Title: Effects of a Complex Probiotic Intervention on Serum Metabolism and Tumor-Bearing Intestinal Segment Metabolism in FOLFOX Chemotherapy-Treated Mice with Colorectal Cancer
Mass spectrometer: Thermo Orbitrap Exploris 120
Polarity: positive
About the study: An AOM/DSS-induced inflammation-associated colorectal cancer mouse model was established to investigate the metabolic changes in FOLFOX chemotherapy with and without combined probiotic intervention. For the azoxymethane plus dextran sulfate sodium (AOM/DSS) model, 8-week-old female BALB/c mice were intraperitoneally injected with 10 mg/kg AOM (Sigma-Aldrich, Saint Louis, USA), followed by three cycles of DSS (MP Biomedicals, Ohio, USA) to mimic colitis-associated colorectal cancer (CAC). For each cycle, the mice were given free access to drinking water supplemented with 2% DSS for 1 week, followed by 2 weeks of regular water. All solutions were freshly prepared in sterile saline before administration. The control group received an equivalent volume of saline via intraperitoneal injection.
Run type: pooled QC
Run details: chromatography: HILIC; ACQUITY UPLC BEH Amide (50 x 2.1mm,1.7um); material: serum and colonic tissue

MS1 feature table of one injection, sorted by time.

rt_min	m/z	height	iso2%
3.88	157.061	9.9e4	-
3.88	229.129	9.5e4	-
3.88	153.071	7.5e4	-
3.88	176.116	6.6e4	-
3.88	138.974	6.5e4	-
3.88	366.089	6.4e4	-
3.88	388.071	6.1e4	-
3.88	159.088	6.1e4	-
3.90	309.129	3.0e5	-
3.90	290.136	1.9e5	-
3.90	225.121	1.6e5	-
3.90	304.176	1.3e5	-
3.90	331.111	9.1e4	-
3.90	134.081	6.9e4	-
3.91	176.067	5.4e5	-
3.91	218.125	1.8e5	-
3.91	157.170	6.6e4	-
3.92	156.102	6.6e5	-
3.92	376.197	1.0e5	-
3.94	256.095	7.0e5	-
3.94	278.077	4.6e5	-
3.94	266.160	1.5e5	-
3.94	294.051	1.4e5	-
3.94	178.059	9.5e4	-
3.94	189.135	6.9e4	-
3.95	184.073	7.9e5	-
3.95	220.118	1.4e5	-
3.95	260.172	1.3e5	-
3.95	429.211	1.0e5	-
3.95	272.172	7.6e4	-
3.96	222.080	3.8e5	-
3.96	129.102	2.6e5	-
3.98	219.098	3.4e5	-
3.98	162.076	2.9e5	-
3.98	144.928	1.2e5	-
3.98	663.325	8.4e4	-
3.98	262.982	5.8e4	-
3.99	468.293	2.0e5	-
4.01	213.124	6.0e5	-
4.01	245.113	2.6e5	-
4.01	263.112	2.0e5	-
4.01	250.178	1.6e5	-
4.01	121.069	1.6e5	-
4.01	197.140	1.1e5	-
4.01	212.103	1.0e5	-
4.01	285.094	8.7e4	-
4.01	158.165	6.0e4	-
4.02	350.181	4.3e5	-
4.02	314.124	3.5e5	-
4.02	286.140	3.2e5	-
4.02	308.091	1.7e5	-
4.02	281.049	1.4e5	-
4.02	107.967	1.0e5	-
4.02	252.157	6.1e4	-
4.03	246.145	3.4e5	-
4.03	246.156	2.3e5	-
4.03	207.098	1.4e5	-
4.03	156.088	6.8e4	-
4.03	289.071	5.8e4	-
4.05	301.141	1.0e5	-
4.05	232.129	7.9e4	-
4.06	227.114	8.6e5	-
4.06	249.096	1.5e5	-
4.06	266.173	1.2e5	-
4.06	137.107	1.1e5	-
4.06	245.125	1.1e5	-
4.06	210.087	9.6e4	-
4.07	229.118	2.6e6	-
4.07	122.081	5.5e5	-
4.07	174.135	3.0e5	-
4.07	133.097	1.9e5	-
4.07	289.126	8.9e4	-
4.07	174.099	6.8e4	-
4.09	156.077	2.9e6	-
4.09	275.135	2.8e5	-
4.10	231.098	2.5e5	-
4.10	295.096	2.1e5	-
4.10	374.145	1.8e5	-
4.10	303.130	5.9e4	-
4.12	205.082	1.8e6	-
4.12	332.157	2.5e5	-
4.12	249.108	2.4e5	-
4.12	114.055	2.1e5	-
4.12	188.055	1.6e5	-
4.13	142.939	6.8e5	-
4.13	310.176	6.6e5	-
4.13	144.982	5.4e5	-
4.13	133.061	4.7e5	-
4.13	134.045	3.0e5	-
4.13	158.913	1.8e5	-
4.13	338.342	1.6e5	-
4.13	220.916	1.3e5	-
4.13	191.066	1.1e5	-
4.13	240.906	1.1e5	-
4.13	88.039	1.0e5	-
4.13	244.191	1.0e5	-
4.13	218.975	9.6e4	-
4.13	340.865	6.2e4	-
4.14	128.071	2.3e6	-
4.14	333.140	1.5e6	-
4.14	262.888	5.3e5	-
4.14	278.862	3.0e5	-
4.14	144.066	3.0e5	-
4.14	288.253	2.4e5	-
4.14	242.079	2.1e5	-
4.14	226.180	1.3e5	-
4.14	212.165	7.6e4	-
4.14	215.081	6.5e4	-
4.14	407.229	6.4e4	-
4.14	230.175	6.4e4	-
4.14	414.786	6.1e4	-
4.14	82.065	5.9e4	-
4.15	226.084	7.6e5	-
4.15	293.098	4.9e5	-
4.15	309.129	4.2e5	-
4.15	298.101	2.9e5	-
4.15	382.837	2.9e5	-
4.15	262.103	2.2e5	-
4.15	398.812	2.0e5	-
4.15	259.093	2.0e5	-
4.15	166.053	1.9e5	-
4.15	336.087	1.8e5	-
4.15	164.045	1.4e5	-
4.15	213.066	1.4e5	-
4.15	148.074	1.3e5	-
4.15	213.087	1.3e5	-
4.15	202.071	8.7e4	-
4.15	502.787	8.2e4	-
4.15	518.761	8.1e4	-
4.15	155.046	6.7e4	-
4.15	496.340	6.3e4	-
4.15	418.050	5.8e4	-
4.16	305.145	7.4e5	-
4.16	235.092	6.2e5	-
4.16	174.087	3.7e5	-
4.16	132.066	2.2e5	-
4.16	284.870	1.7e5	-
4.16	166.086	1.4e5	-
4.16	300.844	1.3e5	-
4.16	150.058	1.0e5	-
4.16	404.819	7.0e4	-
4.16	142.061	7.0e4	-
4.16	420.794	5.9e4	-
4.16	111.067	5.9e4	-
4.16	408.180	5.8e4	-
4.18	164.921	2.0e5	-
4.18	365.174	1.8e5	-
4.18	168.077	1.1e5	-
4.18	285.119	9.1e4	-
4.18	182.081	8.1e4	-
4.18	306.852	6.7e4	-
4.19	232.140	6.9e5	-
4.19	180.894	1.2e5	-
4.19	156.068	9.6e4	-
4.19	338.145	6.2e4	-
4.20	140.093	3.4e5	-
4.20	351.159	2.7e5	-
4.20	203.139	2.7e5	-
4.20	174.135	2.5e5	-
4.20	247.129	2.4e5	-
4.22	188.176	3.0e5	-
4.22	233.113	2.1e5	-
4.22	143.082	8.9e4	-
4.22	174.098	7.6e4	-
4.22	211.192	6.4e4	-
4.23	180.088	2.8e5	-
4.23	173.021	1.2e5	-
4.24	327.080	4.0e5	-
4.24	305.098	3.3e5	-
4.24	280.091	5.9e4	-
4.26	212.043	1.6e5	-
4.26	253.202	6.7e4	-
4.27	331.045	4.3e5	-
4.27	426.246	3.8e5	-
4.27	266.160	3.2e5	-
4.27	293.098	1.8e5	-
4.27	304.162	1.6e5	-
4.27	128.954	8.3e4	-
4.30	597.786	3.2e5	-
4.32	272.172	1.3e5	-
4.32	204.134	1.1e5	-
4.34	289.126	1.5e5	-
4.34	551.239	8.3e4	-
4.35	156.070	1.5e5	-
4.37	369.225	2.1e5	-
4.38	198.135	1.3e5	-
4.38	156.949	8.3e4	-
4.38	158.104	6.4e4	-
4.39	83.060	9.7e5	-
4.39	156.068	1.9e5	-
4.39	108.056	9.6e4	-
4.39	269.115	8.6e4	-
4.39	537.223	6.6e4	-
4.39	172.922	6.5e4	-
4.42	255.134	2.3e5	-
4.42	277.103	7.8e4	-
4.43	404.175	3.4e5	-
4.43	239.187	6.1e4	-
4.45	712.831	3.1e5	-
4.45	124.087	1.9e5	-
4.45	332.193	1.0e5	-
4.45	239.139	9.6e4	-
4.46	337.172	1.5e6	2
4.46	225.124	6.4e5	-
4.46	662.308	2.4e5	-
4.47	295.150	1.8e5	-
4.49	156.070	2.2e5	-
4.49	158.165	6.4e4	-
4.52	110.071	1.6e6	-
4.52	178.059	1.3e5	-
4.52	200.041	5.9e4	-
4.53	783.334	1.4e5	-
4.53	791.847	7.1e4	-
4.53	278.135	6.1e4	-
4.53	144.928	6.0e4	-
4.54	233.150	9.3e5	-
4.54	790.882	1.1e5	-
4.54	740.358	9.2e4	-
4.55	288.087	7.6e4	-
4.57	820.869	1.6e6	-
4.57	770.345	4.5e5	-
4.57	831.860	2.5e5	-
4.57	861.385	2.0e5	-
4.57	375.099	1.3e5	-
4.57	205.118	1.2e5	-
4.57	781.336	7.6e4	-
4.57	430.162	7.4e4	-
4.57	842.850	6.5e4	-
4.57	839.847	5.8e4	-
4.58	266.173	8.7e4	-
4.58	386.124	8.0e4	-
4.58	402.098	7.2e4	-
4.58	415.135	6.7e4	-
4.59	359.125	1.9e5	-
4.59	318.202	1.1e5	-
4.59	263.160	6.0e4	-
4.61	898.919	9.3e5	-
4.61	606.942	2.5e5	-
4.61	848.395	2.2e5	-
4.61	599.615	1.9e5	-
4.61	291.155	1.1e5	-
4.61	909.910	9.0e4	-
4.62	304.162	8.0e5	-
4.62	982.988	2.1e5	-
4.62	281.048	2.1e5	-
4.62	982.739	1.9e5	-
4.62	206.055	1.1e5	-
4.62	982.488	1.1e5	-
4.62	977.244	1.0e5	-
4.62	977.493	8.2e4	-
4.62	988.233	6.5e4	-
4.63	184.073	3.1e6	-
4.63	262.051	3.5e5	-
4.63	884.389	1.2e5	-
4.63	885.394	1.1e5	-
4.63	1092.041	9.8e4	-
4.63	247.165	9.3e4	-
4.63	275.160	8.3e4	-
4.63	1090.163	7.6e4	-
4.65	293.171	1.8e5	-
4.65	239.001	9.8e4	-
4.65	1090.291	9.6e4	-
4.65	1094.665	6.0e4	-
4.66	217.155	1.7e5	-
4.66	1096.039	8.0e4	-
4.66	316.979	5.9e4	-
4.67	276.155	4.6e5	-
4.67	156.084	1.8e5	-
4.67	1093.791	1.1e5	74
4.67	1092.167	1.0e5	-
4.67	1096.413	8.2e4	-
4.67	307.150	7.9e4	-
4.67	1093.915	7.2e4	-
4.67	1096.164	6.6e4	-
4.69	221.150	7.5e5	-
4.69	318.130	1.5e5	-
4.69	1092.292	1.3e5	-
4.69	1093.665	1.0e5	-
4.69	1095.291	7.5e4	-
4.69	1091.916	6.5e4	-
4.69	974.038	6.4e4	-
4.69	1098.039	6.0e4	-
4.70	111.075	9.8e4	-
4.70	1094.541	6.7e4	-
4.71	289.140	1.7e5	-
4.71	203.140	1.3e5	-
4.71	427.095	1.3e5	-
4.71	241.031	7.6e4	-
4.72	375.224	7.4e5	-
4.72	367.055	9.5e4	-
4.72	170.089	6.5e4	-
4.74	116.071	1.5e6	-
4.74	204.147	1.2e5	-
4.74	399.145	1.1e5	-
4.74	1095.416	9.9e4	-
4.74	973.377	7.8e4	-
4.74	1096.538	6.0e4	-
4.75	133.097	1.8e6	-
4.75	110.071	1.7e6	-
4.75	157.074	2.7e5	-
4.75	95.060	1.1e5	-
4.75	876.738	7.9e4	-
4.75	82.053	6.7e4	-
4.76	242.642	1.9e6	-
4.76	484.277	3.6e5	-
4.76	186.099	1.0e5	-
4.78	323.066	1.3e5	-
4.78	216.134	8.1e4	-
4.78	613.159	8.1e4	-
4.78	175.143	7.6e4	-
4.78	1094.918	5.8e4	-
4.79	70.065	5.1e5	-
4.79	72.081	3.5e5	-
4.79	156.069	2.0e5	-
4.79	106.086	1.5e5	-
4.80	205.155	6.5e5	-
4.80	218.150	1.9e5	-
4.80	172.108	6.7e4	-
4.80	145.097	5.9e4	-
4.82	115.087	1.6e6	-
4.82	279.686	1.3e5	-
4.82	223.045	6.5e4	-
4.83	70.065	5.9e5	-
4.83	200.023	7.1e4	-
4.84	971.708	1.3e5	-
4.84	156.066	7.3e4	-
4.85	188.139	8.5e5	12
4.85	876.341	1.2e5	-
4.85	874.438	1.1e5	-
4.85	301.152	1.0e5	-
4.85	1091.293	8.1e4	-
4.85	1095.666	7.3e4	-
4.87	1092.795	2.8e5	-
4.87	272.018	1.4e5	-
4.87	391.961	8.5e4	-
4.88	174.124	4.2e5	-
4.88	1092.671	2.3e5	-
4.88	297.145	1.1e5	-
4.88	876.937	6.7e4	-
4.88	969.818	6.2e4	-
4.88	972.150	6.0e4	-
4.89	191.139	2.2e6	-
4.89	189.135	1.3e6	-
4.89	175.110	4.6e5	-
4.89	240.111	2.7e5	-
4.89	177.123	2.5e5	-
4.89	1092.419	1.5e5	-
4.89	197.101	9.9e4	-
4.89	260.172	7.8e4	-
4.89	874.839	7.4e4	-
4.89	1038.771	6.4e4	-
4.89	1039.022	6.2e4	-
4.90	175.106	1.7e5	-
4.90	521.272	1.5e5	-
4.90	876.041	1.4e5	-
4.90	175.135	9.7e4	-
4.90	973.709	8.0e4	-
4.90	971.263	7.9e4	-
4.90	175.100	7.7e4	-
4.90	253.096	7.5e4	-
4.90	876.638	7.3e4	-
4.90	875.941	7.0e4	-
4.92	260.197	2.7e5	-
4.92	319.161	2.5e5	-
4.92	1093.169	2.2e5	-
4.92	1092.545	1.6e5	-
4.92	157.108	1.5e5	-
4.92	521.021	1.5e5	-
4.92	971.375	1.2e5	-
4.92	971.930	7.6e4	-
4.93	158.092	3.7e5	-
4.93	1090.667	1.9e5	-
4.93	874.636	1.5e5	-
4.93	876.241	1.4e5	-
4.93	971.818	1.1e5	-
4.93	969.485	7.3e4	-
4.93	972.040	7.0e4	-
4.94	176.116	8.1e5	-
4.94	130.097	2.9e5	-
4.94	971.598	1.4e5	-
4.94	1090.542	1.3e5	-
4.94	169.094	1.2e5	-
4.94	1090.417	1.0e5	-
4.94	147.119	8.4e4	-
4.94	973.598	7.1e4	-
4.94	1038.647	7.0e4	-
4.94	1094.665	5.9e4	-
4.95	192.142	1.9e5	-
4.95	191.077	1.7e5	-
4.95	133.100	8.5e4	-
4.96	1093.293	2.0e5	-
4.96	144.102	1.4e5	-
4.96	971.486	1.2e5	-
4.96	973.488	9.6e4	-
4.96	1091.167	9.4e4	-
4.96	1094.040	7.6e4	-
4.96	874.237	6.5e4	-
4.96	190.157	6.4e4	-
4.96	876.838	6.0e4	-
4.98	130.086	2.5e6	-
